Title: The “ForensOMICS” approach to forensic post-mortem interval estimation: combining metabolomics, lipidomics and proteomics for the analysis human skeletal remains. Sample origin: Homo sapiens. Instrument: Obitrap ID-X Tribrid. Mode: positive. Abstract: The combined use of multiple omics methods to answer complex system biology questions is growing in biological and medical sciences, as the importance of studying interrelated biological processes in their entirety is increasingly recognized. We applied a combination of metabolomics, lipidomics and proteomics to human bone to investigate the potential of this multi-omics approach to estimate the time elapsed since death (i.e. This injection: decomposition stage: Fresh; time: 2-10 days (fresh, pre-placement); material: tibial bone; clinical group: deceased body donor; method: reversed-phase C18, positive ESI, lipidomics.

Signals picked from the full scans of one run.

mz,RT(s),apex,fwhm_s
753.472,185,1.1e6,3
644.495,185,1.1e6,3
1052.766,185,1.0e6,3
923.638,185,9.7e5,2
920.687,185,9.5e5,3
858.601,185,9.4e5,3
571.461,185,8.8e5,3
688.521,185,8.8e5,3
672.492,185,8.7e5,2
732.547,185,8.6e5,3
671.488,185,8.1e5,7
1140.819,185,8.0e5,3
687.481,185,7.9e5,5
740.531,185,7.8e5,8
466.411,185,7.7e5,3
887.611,185,7.7e5,2
615.488,185,7.7e5,2
709.446,185,7.6e5,2
639.946,185,7.6e5,2
598.086,185,7.3e5,2
1097.796,185,7.1e5,3
540.448,185,6.9e5,3
643.406,185,6.8e5,6
909.622,185,6.5e5,5
552.352,185,6.5e5,5
661.959,185,6.4e5,2
710.556,185,1.2e6,3
394.353,185,9.9e5,9
665.421,185,9.2e5,3
816.574,185,8.8e5,8
476.307,185,8.6e5,3
670.489,185,8.4e5,8
508.412,185,8.2e5,3
610.468,185,7.9e5,5
714.515,185,7.7e5,10
558.437,185,7.6e5,6
509.699,185,7.3e5,3
640.515,185,6.9e5,3
536.406,185,6.7e5,7
381.349,185,6.6e5,2
393.349,187,1.4e6,6
530.406,187,8.7e5,7
788.543,187,6.8e5,7
466.330,189,2.7e6,6
700.558,189,2.0e6,6
495.367,189,1.5e6,6
854.634,189,9.3e5,10
629.471,189,6.5e5,7
523.361,190,3.3e6,4
518.406,190,2.9e6,5
546.437,190,2.4e6,5
483.370,190,1.3e6,5
817.579,190,8.6e5,8
675.519,190,8.4e5,4
1173.806,190,8.0e5,3
487.362,190,6.9e5,4
518.442,190,6.7e5,7
550.380,190,1.0e6,8
521.382,192,1.4e6,8
549.377,192,2.7e6,9
544.458,192,1.3e6,7
754.546,192,7.9e5,12
572.453,193,3.3e6,9
572.934,193,1.7e6,6
656.532,193,1.4e6,5
509.384,193,1.4e6,8
674.484,193,7.7e5,5
488.394,193,6.5e5,14
516.426,194,9.8e5,13
612.505,196,1.3e6,6
700.535,196,1.1e6,8
728.530,196,9.9e5,13
1052.765,196,9.1e5,7
665.497,197,2.3e6,7
666.465,197,8.0e5,5
818.586,197,6.7e5,14
812.624,197,7.2e5,17
1085.753,198,1.6e6,2
660.507,198,1.5e6,4
665.461,198,1.3e6,4
654.494,198,9.5e5,8
514.411,198,8.3e5,7
840.654,198,7.0e5,8
688.499,199,3.5e6,4
688.535,199,2.1e6,4
716.530,199,1.9e6,5
542.442,199,1.5e6,9
693.455,199,1.4e6,4
1041.726,199,1.4e6,5
672.503,199,9.7e5,8
689.575,199,7.2e5,9
567.027,199,6.5e5,3
714.552,200,1.3e6,7
682.526,200,1.1e6,11
368.317,201,2.4e6,5
660.541,201,1.8e6,12
688.571,201,1.7e6,13
568.479,201,1.5e6,5
742.547,201,8.6e5,13
691.476,201,7.3e5,5
714.515,203,1.6e6,10
502.411,204,2.1e6,10
496.878,204,8.6e5,3
508.326,204,6.7e5,2
642.112,204,6.5e5,5
997.698,206,9.4e5,5
836.088,207,3.4e6,6
857.599,207,3.0e6,6
686.520,207,2.9e6,6
800.059,207,2.4e6,8
822.073,207,2.2e6,5
880.114,207,2.2e6,5
734.522,207,2.2e6,8
507.366,207,2.1e6,11
901.626,207,2.1e6,5
843.586,207,2.0e6,6
692.516,207,1.9e6,6
772.615,207,1.6e6,5
712.573,207,1.5e6,8
607.095,207,1.4e6,11
660.987,207,1.3e6,5
923.638,207,1.2e6,6
945.652,207,1.1e6,5
690.997,207,1.1e6,5
865.597,207,1.1e6,6
496.422,207,1.1e6,8
467.374,207,1.1e6,8
394.333,207,1.1e6,5
738.552,207,1.0e6,5
888.112,207,9.8e5,6
596.510,207,9.6e5,6
687.433,207,9.5e5,5
740.567,207,9.4e5,7
663.481,207,8.5e5,6
798.000,207,8.3e5,5
713.010,207,7.3e5,11
1020.771,207,7.2e5,5
761.549,207,6.8e5,8
775.485,207,6.7e5,8
753.973,207,6.4e5,8
1124.824,207,2.2e6,5
1052.766,207,1.7e6,5
1081.801,207,1.5e6,6
592.420,207,1.4e6,16
832.637,207,1.1e6,14
976.747,207,6.7e5,4
777.545,208,2.9e6,6
493.390,208,1.8e6,6
1168.850,208,1.8e6,5
953.673,208,1.7e6,2
964.713,208,1.6e6,6
790.589,208,1.5e6,5
1008.739,208,1.5e6,6
1096.793,208,1.5e6,4
920.687,208,1.5e6,6
644.495,208,1.4e6,7
876.661,208,1.3e6,6
696.577,208,1.3e6,6
1140.819,208,1.3e6,5
1184.845,208,1.2e6,5
842.635,208,1.2e6,6
732.548,208,1.1e6,5
688.523,208,1.1e6,9
788.610,208,1.1e6,6
771.052,208,9.7e5,8
800.561,208,9.6e5,5
563.738,208,9.0e5,10
474.865,208,8.0e5,6
702.538,208,2.3e6,6
690.497,208,2.2e6,8
579.928,208,2.2e6,23
821.571,208,2.0e6,9
600.469,208,1.9e6,8
524.453,208,1.9e6,5
879.612,208,1.7e6,6
746.563,208,1.7e6,7
684.541,208,1.4e6,6
607.430,208,1.3e6,11
602.443,208,1.2e6,5
866.098,208,1.2e6,6
834.614,208,1.1e6,6
568.401,208,1.0e6,6
712.537,208,1.0e6,8
793.065,208,9.7e5,8
844.085,208,9.5e5,7
683.000,208,9.5e5,10
539.385,208,9.5e5,6
687.524,208,9.5e5,6
658.487,208,9.3e5,5
452.395,208,8.9e5,8
422.385,208,8.8e5,4
708.541,208,8.7e5,5
583.411,208,8.7e5,8
621.771,208,8.5e5,27
810.609,208,8.4e5,5
713.576,208,8.3e5,6
684.505,208,8.1e5,10
651.122,208,8.0e5,3
582.473,208,8.0e5,6
378.359,208,7.9e5,7
